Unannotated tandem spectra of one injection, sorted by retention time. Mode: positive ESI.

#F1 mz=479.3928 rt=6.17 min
**w [0-5%]** 81.0694 123.1189 124.9990 163.1101 173.1335 203.1438 206.1233 245.1494 425.3412 426.3451
**m [5-20%]** 95.0816 98.9836 109.0996 137.1313 149.0958 155.0105 166.0949 175.1110 177.0900 189.0920 191.1042 199.1141 203.1063 217.1256 219.1374 231.1363
**s [20-50%]** 205.1222
**vs [50-100%]** 165.0898

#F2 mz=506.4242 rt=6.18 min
**w [0-5%]** 105.1096
**s [20-50%]** 132.1010
**vs [50-100%]** 104.1060

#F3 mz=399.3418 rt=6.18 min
**w [0-5%]** 149.9862 192.1093
**m [5-20%]** 109.0610 109.1009 123.1150 133.9682 138.0645 149.0952 151.0770 178.0923 189.0908
**s [20-50%]** 163.0753 177.0902 191.1059
**vs [50-100%]** 137.0591

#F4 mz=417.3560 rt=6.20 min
**m [5-20%]** 95.0821 107.0869 109.0652 109.1018 123.1145 131.0846 133.1013 137.1297 138.0597 145.1015 149.1042 149.1328 151.0759 152.0754 161.1331 164.0747 175.1109 175.1482 178.0921 189.0900 192.1044 205.1194 213.1628 215.1768
**s [20-50%]** 163.0745 191.1061
**vs [50-100%]** 137.0587 177.0902

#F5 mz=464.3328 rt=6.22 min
**w [0-5%]** 107.0866 123.1156 137.1357 167.0769
**m [5-20%]** 95.0809 109.1022 123.0456 136.0785 149.0942 151.0756 155.0086 163.1473 165.0524 165.0867 182.0805 192.1097 236.1250 282.2805 292.2585 293.3044 311.3132 327.2853 390.2699 446.3027 447.2965
**s [20-50%]** 189.1275 310.3077
**vs [50-100%]** 292.2991

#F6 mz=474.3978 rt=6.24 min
**w [0-5%]** 123.0801 190.1663 201.1629
**m [5-20%]** 109.0992 119.0848 121.1000 147.1160 149.0959 161.1338 165.0941 175.1483 177.1649 187.1480 189.1633 203.1767 205.1583 206.1608 337.1969 409.3435
**s [20-50%]** 132.1009
**vs [50-100%]** 104.1058

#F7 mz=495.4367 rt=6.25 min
**s [20-50%]** 123.1165 124.1171 163.1472 173.0190 215.1797 241.1201 247.1861 299.1952 322.2331 413.7640 493.3313
**vs [50-100%]** 121.1017 155.0105 157.0114 165.1387 184.0727 203.1618 339.2947 413.2982

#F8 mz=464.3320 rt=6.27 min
**m [5-20%]** 155.0090 311.3137 390.2764
**s [20-50%]** 293.3030 310.3111
**vs [50-100%]** 292.3000

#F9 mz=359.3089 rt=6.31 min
**m [5-20%]** 135.0789 136.1218 149.0963 163.1479 177.1673 215.1804 263.1998
**s [20-50%]** 95.0854 105.0693 107.0842 109.1005 119.0838 133.0994 147.1167 159.1176 161.1330 175.1492 177.1248 181.1192 189.1644 191.1405 195.1324 203.1833 249.1852
**vs [50-100%]** 93.0690 121.1004 135.1151 149.1300

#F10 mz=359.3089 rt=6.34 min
**m [5-20%]** 123.1158 136.1188 145.1013 149.0959 159.1154 163.1134 177.1272 187.1494 201.1636 249.1840
**s [20-50%]** 93.0681 95.0844 105.0692 109.1001 119.0856 133.0994 147.1169 161.1322 163.1486 175.1482 177.1633 189.1627 195.1376 203.1792
**vs [50-100%]** 107.0845 121.1005 135.1158 149.1319

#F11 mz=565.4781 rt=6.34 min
**m [5-20%]** 95.0857 107.0844 109.0998 121.1018 136.1189 150.1359 151.1121 181.1207 189.1635 203.1794 209.1528 217.1938 231.2086 235.1699 245.2257 263.2005 324.2780 342.2829
**s [20-50%]** 149.1316 163.1485 177.1635 195.1360 249.1838 341.2848 360.2992
**vs [50-100%]** 135.1162 323.2748 359.2946

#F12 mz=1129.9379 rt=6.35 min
**w [0-5%]** 163.1484 209.1538 245.2272 249.1850 263.2010 324.2763
**m [5-20%]** 149.1322 195.1374 323.2729 342.2864
**s [20-50%]** 341.2843 360.2987
**vs [50-100%]** 359.2945

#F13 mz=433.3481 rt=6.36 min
**w [0-5%]** 125.0958 133.1011 157.0974 171.1148 177.0894 283.2365
**m [5-20%]** 145.1017 147.1151 159.1162 161.1279 173.1311 254.1976 255.2110 272.2079 273.2227 290.2199
**s [20-50%]** 253.1951
**vs [50-100%]** 271.2058 289.2159

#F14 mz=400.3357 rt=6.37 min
**s [20-50%]** 93.0693 95.0838 109.0999 123.1145 133.0989 147.1155 161.1316 163.1488 177.1265 181.1217 187.1473 189.1639 195.1382 203.1803 213.1622 215.1803 217.1961 229.1958 245.2246 249.1832 324.2764 341.2808
**vs [50-100%]** 107.0851 121.0993 135.1165 149.1310 323.2726 359.2938

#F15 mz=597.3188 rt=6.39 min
**w [0-5%]** 180.1017 192.1040 229.0788 253.0826 338.1761 595.4181
**m [5-20%]** 135.0448 159.0430 175.0387 197.0623 199.0760 202.0576 228.0760 260.1300 287.1486 301.1570 302.1564 310.1442 313.1662 512.2050 595.2712
**s [20-50%]** 112.0752 169.0634 201.0549 286.1420 312.1576
**vs [50-100%]** 227.0702

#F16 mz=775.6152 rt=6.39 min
**m [5-20%]** 95.0864 99.0434 118.0992 145.0993 175.1496 184.0724 189.1646 190.1653 201.1184 255.2070 293.2083 357.2809 360.2776 372.3042 383.2901 399.2169 399.2485 401.2878 418.3047 429.3837 433.2495 440.3033 519.2951 772.5051
**s [20-50%]** 359.2953 400.2918 417.2945
**vs [50-100%]** 399.2871

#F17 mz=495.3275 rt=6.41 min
**w [0-5%]** 156.0123 173.0213
**m [5-20%]** 229.0476 353.3073
**s [20-50%]** 98.9826
**vs [50-100%]** 155.0104

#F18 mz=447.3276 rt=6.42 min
**w [0-5%]** 107.0867 149.0996 199.1526
**m [5-20%]** 99.0480 131.0845 145.0997 147.1161 159.1178 161.1331 165.0914 173.1332 175.1478 189.1259 191.1078 256.2135 274.2226
**vs [50-100%]** 255.2122 273.2209

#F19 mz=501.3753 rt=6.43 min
**w [0-5%]** 95.0862 135.1153 195.1066 218.9950 415.2584 415.3222 433.1977 433.2747 470.2698
**m [5-20%]** 98.9854 165.0909 205.1556 327.2861 328.2931 335.2527 336.2593 337.2685 483.3358
**vs [50-100%]** 499.3378

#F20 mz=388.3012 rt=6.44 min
**m [5-20%]** 86.0945 97.1062 105.0683 107.0499 137.0599 147.0885 147.1090 156.0623 161.1280 163.0781 165.0923 177.0876 191.1131 264.2304 273.1475 285.1820 303.1938
**vs [50-100%]** 123.0424

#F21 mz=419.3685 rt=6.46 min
**s [20-50%]** 95.0851 107.0840 121.1005 135.1159 157.1004 177.0896 187.1475 197.1332 213.1617 215.1797 239.1787 281.2261 299.2392 365.3217
**vs [50-100%]** 109.1000 133.1012 137.0571 145.1001 147.1160 159.1145 161.1318 173.1325 199.1470 201.1644 241.1955 253.1949 255.2097 383.3299

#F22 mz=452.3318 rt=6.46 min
**w [0-5%]** 155.0080
**m [5-20%]** 137.0598 177.0908 191.1034 281.3076 299.3140 378.2798
**s [20-50%]** 298.3099
**vs [50-100%]** 280.3004

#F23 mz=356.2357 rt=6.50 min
**w [0-5%]** 103.0529 108.0549 128.0621 149.0291 149.1293 159.0593 175.0742 187.0775
**m [5-20%]** 94.0774 107.0857 129.0708 131.0921 133.1003 135.1113 136.0474 156.0878 157.0664 161.0614 165.0882 171.0811 173.0582 175.1481 185.0614 215.1053 252.2667
**s [20-50%]** 131.0488
**vs [50-100%]** 135.0436

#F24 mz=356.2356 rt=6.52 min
**w [0-5%]** 91.0523 157.0667 185.0949
**m [5-20%]** 103.0531 132.0517 136.0466 161.0591 173.0595
**s [20-50%]** 131.0488
**vs [50-100%]** 135.0430

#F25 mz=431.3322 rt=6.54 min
**m [5-20%]** 107.0859 119.0830 121.0638 135.0817 143.0863 145.1033 147.1131 149.0955 157.1007 171.1188 173.0950 175.1112 183.1208 195.1153 225.1628 236.1553 252.1859 270.1946 288.2047
**s [20-50%]** 161.1322 253.1984 255.2093 271.2072 273.2206
**vs [50-100%]** 139.0746 251.1797 269.1914 287.1999

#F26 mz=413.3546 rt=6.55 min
**w [0-5%]** 123.0792 159.1168 251.1771
**m [5-20%]** 109.1010 135.0778 145.1008 149.0953 152.0781 163.1116 173.0981 177.0925 192.1102 205.1227
**vs [50-100%]** 151.0751 191.1064

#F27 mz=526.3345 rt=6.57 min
**m [5-20%]** 98.9837 155.0100 173.0213 354.2979
**s [20-50%]** 342.3070
**vs [50-100%]** 341.3032

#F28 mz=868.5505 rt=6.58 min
**w [0-5%]** 168.1022 181.1047 245.1447 258.2308 285.1271 297.1115 427.3177 437.1978 490.3290
**m [5-20%]** 462.1948 489.3123 501.3023 502.3132 584.2616 666.3853 789.4519 790.4629
**s [20-50%]** 180.1032 302.1559
**vs [50-100%]** 301.1540

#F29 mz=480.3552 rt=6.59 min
**w [0-5%]** 98.9833 149.0938 231.1328 319.2622 441.3303
**m [5-20%]** 155.0085 165.0900 187.1509 239.1311 257.1422 276.1530
**s [20-50%]** 293.1639
**vs [50-100%]** 275.1532

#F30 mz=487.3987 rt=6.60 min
**m [5-20%]** 98.9836 121.1009 137.0594 148.0076 150.1025 155.0144 161.1280 167.0675 172.9543 205.0535 207.1308 261.1427 283.1433 339.2400 484.3454 484.4297
**s [20-50%]** 188.0358 191.1030 245.1514
**vs [50-100%]** 187.0361 321.2735 485.3552

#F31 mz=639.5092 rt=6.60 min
**w [0-5%]** 113.0779 175.0761 390.0187 637.3580
**m [5-20%]** 185.9521 209.1012 239.1318 257.1399 353.1959 363.1772 439.3130 457.3210
**s [20-50%]** 276.1578 293.1656
**vs [50-100%]** 275.1527

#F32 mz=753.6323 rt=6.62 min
**w [0-5%]** 181.1231 191.1783 203.1794 205.1594 217.1945 235.1693 245.2261 277.2160
**m [5-20%]** 135.1160 149.1320 163.1476 177.1633 195.1380 209.1527 223.1689 249.1851 263.1999 323.2731 341.2836 342.2872
**s [20-50%]** 360.2980
**vs [50-100%]** 359.2941

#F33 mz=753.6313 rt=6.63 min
**w [0-5%]** 181.1219 223.1694 235.1699 245.2265
**m [5-20%]** 135.1161 149.1321 163.1477 177.1633 195.1380 209.1540 249.1851 263.2003 323.2732 341.2839 342.2870
**s [20-50%]** 360.2978
**vs [50-100%]** 359.2944

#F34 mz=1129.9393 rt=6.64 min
**w [0-5%]** 323.2729
**m [5-20%]** 341.2833
**s [20-50%]** 360.2970
**vs [50-100%]** 359.2938

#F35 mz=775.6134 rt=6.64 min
**w [0-5%]** 360.2979
**m [5-20%]** 359.2941
**s [20-50%]** 400.2902
**vs [50-100%]** 399.2874

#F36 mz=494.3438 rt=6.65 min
**m [5-20%]** 95.0870 173.0215 322.3062 331.0804 354.3045 451.2728
**s [20-50%]** 98.9847
**vs [50-100%]** 155.0096 353.3045

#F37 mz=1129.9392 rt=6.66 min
**w [0-5%]** 195.1375 342.2872
**m [5-20%]** 323.2731 341.2837
**s [20-50%]** 360.2974
**vs [50-100%]** 359.2943

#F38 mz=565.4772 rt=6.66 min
**m [5-20%]** 95.0847 107.0846 109.0997 121.1010 151.1109 177.1285 177.1626 181.1206 189.1638 191.1786 203.1793 205.1582 209.1532 217.1946 223.1669 235.1698 245.2270 249.1849 263.2010 277.2137 341.2833
**s [20-50%]** 135.1158 149.1316 163.1478 195.1379 323.2732 360.2983
**vs [50-100%]** 359.2941

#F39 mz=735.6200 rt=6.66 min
**w [0-5%]** 175.1469 303.2310
**m [5-20%]** 109.1010 121.1005 135.1154 149.1318 163.1476 177.1277 177.1650 181.1216 184.0717 189.1627 191.1804 195.1385 203.1800 205.1589 209.1530 217.1979 223.1690 245.2273 249.1846 263.2010 324.2784 342.2863
**s [20-50%]** 323.2733 341.2838 360.2989
**vs [50-100%]** 359.2954

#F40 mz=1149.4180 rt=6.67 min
**w [0-5%]** 177.1645 245.2249 249.1868 557.4097
**m [5-20%]** 341.2827 357.2793 400.2910 736.5586 737.0573 756.5329 757.5345 774.5395 775.5419 791.5448 1113.8124
**s [20-50%]** 360.2980 755.5269 773.5377
**vs [50-100%]** 359.2944 399.2860

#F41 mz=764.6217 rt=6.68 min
**w [0-5%]** 323.2754 342.2861 401.2954
**m [5-20%]** 135.1157 149.1311 163.1465 177.1643 181.1208 245.2290 249.1853 341.2868 381.2794 382.2804
**s [20-50%]** 360.2958 400.2889
**vs [50-100%]** 359.2945 399.2857

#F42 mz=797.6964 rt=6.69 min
**m [5-20%]** 113.0969 135.1172 149.1305 161.1315 163.1478 169.0254 189.1622 190.1638 201.1636 203.1755 229.1945 243.2140 249.1884 249.2231 257.2263 360.3014 367.3328 368.3372 383.3320 386.3487 399.2890 403.3544 407.2548 443.3496 455.2618
**s [20-50%]** 313.2701 359.2944
**vs [50-100%]** 385.3458

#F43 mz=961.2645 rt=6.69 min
**m [5-20%]** 149.1329 155.0719 163.1473 177.1586 235.1693 249.1903 323.2753 341.2838 357.2758 360.2971 361.3022 397.2258 415.2588 433.2607 451.2708 499.3463 499.3820 515.3189 516.3245 644.0132 756.5211 757.5270 774.5449 791.5421
**s [20-50%]** 399.2872 755.5248 773.5325
**vs [50-100%]** 359.2956

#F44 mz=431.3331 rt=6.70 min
**m [5-20%]** 115.0354 135.1145 145.0996 215.1450 269.1906 287.2021 289.2099
**s [20-50%]** 107.0854 133.0997 151.0734 159.1175 161.1324 171.1173 173.1317 179.0371 185.1332 199.1470 255.2132 281.2266 396.2959 413.3022
**vs [50-100%]** 147.1155 149.0941 187.1482 273.2206 299.2384 395.2955 429.3169

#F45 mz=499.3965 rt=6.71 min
**w [0-5%]** 201.1226 291.2350
**m [5-20%]** 98.9837 104.1022 109.0990 132.9913 155.0097 177.1208 184.0752 217.0314 227.1038 228.0995 279.1519 337.2429 337.2802 397.2448 415.2563 416.2601 434.2830 452.2802 471.3652 481.3798 496.3857
**s [20-50%]** 433.2606 470.3701 497.3570
**vs [50-100%]** 451.2749 469.3662

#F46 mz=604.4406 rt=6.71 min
**w [0-5%]** 199.1202 319.2259 334.1677 480.1379
**m [5-20%]** 108.0883 121.0997 137.1339 140.0650 157.0528 173.0761 173.1266 174.0788 183.9980 185.0483 230.1572 269.1311 277.2178 291.1437 333.1705 602.3723 604.4451
**s [20-50%]** 184.0434 201.0707 332.1630
**vs [50-100%]** 156.0476 229.1540

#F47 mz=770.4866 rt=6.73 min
**m [5-20%]** 181.1220 184.0666 310.0672 327.0993 357.1672 446.3731 477.3345 486.3645 625.4013 677.4153
**s [20-50%]** 137.0588 162.0238 179.0704 193.0704 274.1077 309.1018 427.3573 429.3214 445.3646 455.3164 461.3389 471.3560 485.3619 520.3819 624.4133 752.4482
**vs [50-100%]** 145.0608 623.4102

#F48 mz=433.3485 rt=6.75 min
**w [0-5%]** 121.1015 135.1152 227.1819 251.1794 271.2056 287.1999
**m [5-20%]** 133.1003 145.1013 151.0744 159.1147 173.1312 187.1481 213.1637 256.2143 269.1898 274.2254 289.2173 357.2792 415.3188
**s [20-50%]** 147.1168 161.1315
**vs [50-100%]** 255.2112 273.2213

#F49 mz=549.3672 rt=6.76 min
**m [5-20%]** 180.1019 229.1714 258.1673
**vs [50-100%]** 257.1652

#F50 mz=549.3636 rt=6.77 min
**m [5-20%]** 180.1008 229.1706 258.1679 422.2455
**vs [50-100%]** 257.1648

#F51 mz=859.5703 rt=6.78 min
**vs [50-100%]** 110.1047 133.0848 147.0749 180.1001 313.2709 354.1934 399.3173 413.3711 437.1971 439.3133 443.3496 500.3528 519.3355 538.6870 563.2288

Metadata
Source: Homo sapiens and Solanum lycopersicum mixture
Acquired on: maXis
Preparation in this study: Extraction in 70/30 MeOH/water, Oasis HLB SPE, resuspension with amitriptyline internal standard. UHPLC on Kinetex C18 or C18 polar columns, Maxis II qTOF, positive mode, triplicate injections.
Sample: extract: 70/30 methanol/water, SPE Oasis HLB; serum percent: 0; material: mixture of human serum (NIST SRM 1950), human fecal extracts and tomato seedling extract
Dataset: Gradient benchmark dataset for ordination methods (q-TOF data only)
